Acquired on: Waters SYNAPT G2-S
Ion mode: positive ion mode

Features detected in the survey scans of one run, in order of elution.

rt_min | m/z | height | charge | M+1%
8.36 | 383.2177 | 2.1e3 | - | -
8.36 | 387.2490 | 2.1e3 | - | -
8.36 | 307.1877 | 1.9e3 | - | -
8.36 | 500.3015 | 1.7e3 | - | -
8.36 | 291.1925 | 1.4e3 | - | -
8.36 | 373.1961 | 1.2e3 | - | -
8.36 | 667.3068 | 1.0e3 | - | -
8.36 | 339.1138 | 9.3e2 | - | -
8.42 | 383.3282 | 1.9e3 | - | -
8.42 | 757.5457 | 1.1e3 | - | -
8.42 | 505.3466 | 8.4e2 | - | -
8.50 | 203.1793 | 2.4e3 | - | -
8.65 | 657.3579 | 1.4e3 | - | -
8.65 | 431.2350 | 1.0e3 | - | -
8.71 | 558.2159 | 2.1e3 | - | -
8.71 | 293.2087 | 1.6e3 | - | -
8.71 | 597.3296 | 1.5e3 | - | -
8.77 | 124.9644 | 2.5e3 | - | -
8.77 | 321.2570 | 1.6e3 | - | -
8.86 | 722.4170 | 2.7e3 | - | -
8.86 | 538.2553 | 2.7e3 | - | -
8.86 | 706.3877 | 2.6e3 | - | -
8.86 | 724.4021 | 2.0e3 | - | -
8.86 | 126.9598 | 9.8e2 | - | -
9.00 | 764.4305 | 2.1e3 | - | -
9.00 | 621.3278 | 1.2e3 | - | -
9.07 | 632.3511 | 2.1e3 | - | -
9.15 | 678.3917 | 2.5e3 | - | -
9.15 | 820.4546 | 2.5e3 | - | -
9.15 | 688.3753 | 2.4e3 | - | -
9.21 | 817.7009 | 1.6e3 | - | -
9.28 | 784.4342 | 2.3e3 | - | -
9.28 | 752.5537 | 2.1e3 | - | -
9.36 | 748.4362 | 2.1e3 | - | -
9.36 | 746.4177 | 1.7e3 | - | -
9.36 | 730.5330 | 1.5e3 | - | -
9.42 | 717.4460 | 2.2e3 | - | -
9.42 | 703.5708 | 1.7e3 | - | -
9.42 | 838.6256 | 1.6e3 | - | -
9.42 | 600.5036 | 1.4e3 | - | -
9.42 | 784.4663 | 1.3e3 | - | -
9.51 | 738.4267 | 2.7e3 | - | -
9.51 | 779.5346 | 2.7e3 | - | -
9.51 | 768.4347 | 2.7e3 | - | -
9.51 | 818.5628 | 2.5e3 | - | -
9.51 | 660.4199 | 2.4e3 | - | -
9.51 | 782.6140 | 2.4e3 | - | -
9.51 | 828.4931 | 2.4e3 | 1 | 49
9.51 | 771.4922 | 2.3e3 | - | -
9.51 | 809.6471 | 2.2e3 | - | -
9.51 | 835.6633 | 1.8e3 | - | -
9.51 | 811.6644 | 1.8e3 | - | -
9.51 | 758.4578 | 1.8e3 | - | -
9.51 | 783.6344 | 1.7e3 | - | -
9.51 | 844.4897 | 1.4e3 | - | -
9.51 | 785.6475 | 1.3e3 | - | -
9.57 | 819.6165 | 1.6e3 | - | -
9.65 | 845.5300 | 2.6e3 | - | -
9.65 | 776.5222 | 2.1e3 | - | -
9.71 | 687.3998 | 2.6e3 | - | -
9.71 | 827.5652 | 2.5e3 | - | -
9.71 | 847.5997 | 1.6e3 | - | -
9.71 | 762.4928 | 1.5e3 | - | -
9.71 | 382.3141 | 1.3e3 | - | -
9.71 | 199.1798 | 1.2e3 | - | -
9.71 | 173.0781 | 1.2e3 | - | -
9.71 | 826.4783 | 1.2e3 | - | -
9.71 | 261.1092 | 1.0e3 | - | -
9.77 | 171.1490 | 1.9e3 | - | -
9.77 | 273.1670 | 9.0e2 | - | -
9.86 | 815.6212 | 2.5e3 | - | -
9.86 | 119.0859 | 2.3e3 | - | -
9.86 | 711.4353 | 1.8e3 | - | -
9.86 | 836.4960 | 1.4e3 | - | -
9.86 | 174.1288 | 1.1e3 | - | -
9.86 | 236.1669 | 8.6e2 | - | -
9.92 | 800.5453 | 2.3e3 | - | -
9.92 | 828.4826 | 2.1e3 | - | -
9.92 | 147.1167 | 1.9e3 | - | -
9.92 | 819.5680 | 1.7e3 | - | -
9.92 | 836.5442 | 1.2e3 | - | -
10.00 | 831.5195 | 1.0e3 | - | -
10.06 | 794.0559 | 1.7e3 | - | -
10.06 | 760.1797 | 6.4e2 | - | -
10.06 | 781.5035 | 5.0e2 | - | -
10.14 | 759.9986 | 9.2e2 | 2 | 90
10.14 | 759.3767 | 8.0e2 | 2 | 63
10.14 | 759.7703 | 7.6e2 | - | -
10.14 | 759.8357 | 6.0e2 | - | -
10.14 | 759.4617 | 5.5e2 | 3 | 93
10.20 | 759.5090 | 1.1e3 | - | -
10.20 | 758.7087 | 5.9e2 | - | -
10.25 | 763.5126 | 1.4e3 | - | -
10.25 | 552.3975 | 1.2e3 | - | -
10.25 | 815.6334 | 9.3e2 | - | -
10.25 | 759.4877 | 8.3e2 | - | -
10.25 | 759.9747 | 7.6e2 | - | -
10.33 | 830.5495 | 2.3e3 | - | -
10.33 | 813.5480 | 1.2e3 | - | -
10.33 | 745.5591 | 1.1e3 | - | -
